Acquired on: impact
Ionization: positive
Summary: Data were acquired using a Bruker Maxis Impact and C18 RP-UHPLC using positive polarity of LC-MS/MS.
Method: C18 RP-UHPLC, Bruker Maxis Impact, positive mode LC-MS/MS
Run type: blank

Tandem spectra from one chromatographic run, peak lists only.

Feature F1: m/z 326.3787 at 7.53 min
186.2222 / 214 | 326.3798 / 1000

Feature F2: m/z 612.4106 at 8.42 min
117.0927 / 52 | 612.4128 / 1000

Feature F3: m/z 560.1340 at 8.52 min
223.0607 / 58 | 224.0644 / 70 | 225.0546 / 67 | 226.0491 / 103 | 227.0371 / 69 | 228.0399 / 45 | 285.0133 / 39 | 288.0065 / 47 |
300.0652 / 57 | 301.0592 / 97 | 302.0647 / 70 | 355.0725 / 30 | 356.0814 / 34 | 357.0723 / 77 | 358.0701 / 97 | 359.0589 / 69 |
374.1035 / 32 | 560.1332 / 1000

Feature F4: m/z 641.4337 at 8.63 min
117.0935 / 47 | 641.4368 / 1000

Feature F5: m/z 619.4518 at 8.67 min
289.9436 / 66 | 290.9276 / 34 | 331.9557 / 99 | 333.9496 / 33 | 351.9629 / 54 | 353.9575 / 34 | 373.9638 / 35 | 393.9724 / 158 |
395.9685 / 31 | 413.9789 / 128 | 415.9735 / 102 | 455.9888 / 179 | 457.9824 / 47 | 475.9948 / 196 | 477.9903 / 367 | 540.0070 / 1000 |
541.0112 / 90 | 558.0169 / 317 | 559.0228 / 43

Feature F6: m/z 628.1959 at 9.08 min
149.0449 / 65 | 167.0569 / 80 | 223.0650 / 583 | 224.0655 / 141 | 225.0446 / 204 | 266.9995 / 91 | 281.0521 / 131 | 285.0108 / 352 |
297.0826 / 84 | 299.0639 / 504 | 300.0633 / 133 | 301.0602 / 76 | 341.0178 / 70 | 355.0721 / 1000 | 356.0726 / 370 | 357.0695 / 218 |
359.0290 / 218 | 360.0301 / 76 | 371.1026 / 222 | 372.1039 / 86 | 373.0896 / 70 | 429.0919 / 103

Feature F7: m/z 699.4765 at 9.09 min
355.3022 / 74 | 367.3039 / 31 | 384.3290 / 1000 | 385.3300 / 247 | 401.3541 / 511 | 402.3596 / 130 | 665.5995 / 347 | 666.6025 / 146 |
699.4767 / 349

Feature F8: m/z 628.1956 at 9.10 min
73.0496 / 74 | 149.0466 / 79 | 167.0556 / 68 | 223.0651 / 558 | 224.0658 / 133 | 225.0435 / 259 | 267.0009 / 99 | 281.0520 / 112 |
285.0101 / 388 | 286.0096 / 122 | 297.0818 / 65 | 299.0630 / 522 | 300.0646 / 137 | 301.0643 / 74 | 341.0176 / 58 | 355.0715 / 1000 |
356.0715 / 301 | 357.0692 / 205 | 359.0305 / 245 | 360.0312 / 91 | 371.1029 / 195 | 372.1041 / 69

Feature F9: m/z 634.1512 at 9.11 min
223.0656 / 143 | 225.0627 / 200 | 285.0125 / 91 | 287.0064 / 106 | 288.0078 / 72 | 289.0087 / 69 | 299.0579 / 105 | 300.0621 / 87 |
301.0622 / 163 | 302.0608 / 127 | 355.0698 / 90 | 356.0721 / 74 | 357.0709 / 208 | 358.0653 / 98 | 359.0693 / 86 | 373.1007 / 67 |
634.1530 / 1000

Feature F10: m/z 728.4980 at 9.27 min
157.1051 / 47 | 728.4980 / 1000

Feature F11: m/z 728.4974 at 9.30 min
186.1269 / 48 | 389.2525 / 47 | 728.4955 / 1000

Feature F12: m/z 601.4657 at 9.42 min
601.4670 / 1000

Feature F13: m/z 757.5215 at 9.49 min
389.2526 / 38 | 757.5186 / 1000

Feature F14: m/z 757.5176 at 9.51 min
447.2921 / 31 | 505.3357 / 26 | 757.5198 / 1000

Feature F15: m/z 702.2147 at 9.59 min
73.0493 / 73 | 149.0458 / 83 | 223.0652 / 424 | 225.0459 / 177 | 281.0514 / 117 | 285.0118 / 280 | 286.0113 / 77 | 297.0842 / 134 |
299.0632 / 458 | 300.0629 / 118 | 341.0192 / 126 | 355.0718 / 1000 | 356.0713 / 306 | 357.0699 / 164 | 359.0301 / 401 | 360.0306 / 150 |
361.0287 / 73 | 371.1021 / 292 | 372.1035 / 120 | 429.0898 / 208 | 430.0919 / 84 | 445.1247 / 69

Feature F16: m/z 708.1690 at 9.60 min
223.0645 / 72 | 224.0663 / 39 | 225.0465 / 47 | 285.0065 / 42 | 286.0156 / 35 | 299.0622 / 65 | 300.0659 / 81 | 301.0629 / 57 |
355.0703 / 99 | 356.0705 / 120 | 357.0679 / 217 | 358.0710 / 150 | 359.0383 / 32 | 359.0614 / 42 | 360.0298 / 30 | 361.0280 / 77 |
362.0288 / 70 | 372.1012 / 33 | 373.1012 / 37 | 374.1018 / 59 | 431.0884 / 40 | 708.1703 / 1000

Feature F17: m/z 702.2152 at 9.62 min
73.0498 / 129 | 149.0469 / 149 | 167.0579 / 151 | 223.0645 / 477 | 224.0676 / 133 | 225.0454 / 228 | 281.0506 / 147 | 285.0110 / 442 |
297.0811 / 103 | 299.0614 / 729 | 300.0646 / 205 | 355.0709 / 1000 | 356.0713 / 527 | 357.0718 / 163 | 359.0308 / 460 | 360.0288 / 255 |
361.0276 / 110 | 371.1022 / 246 | 373.0957 / 113 | 429.0919 / 216 | 430.0925 / 107 | 445.1221 / 106
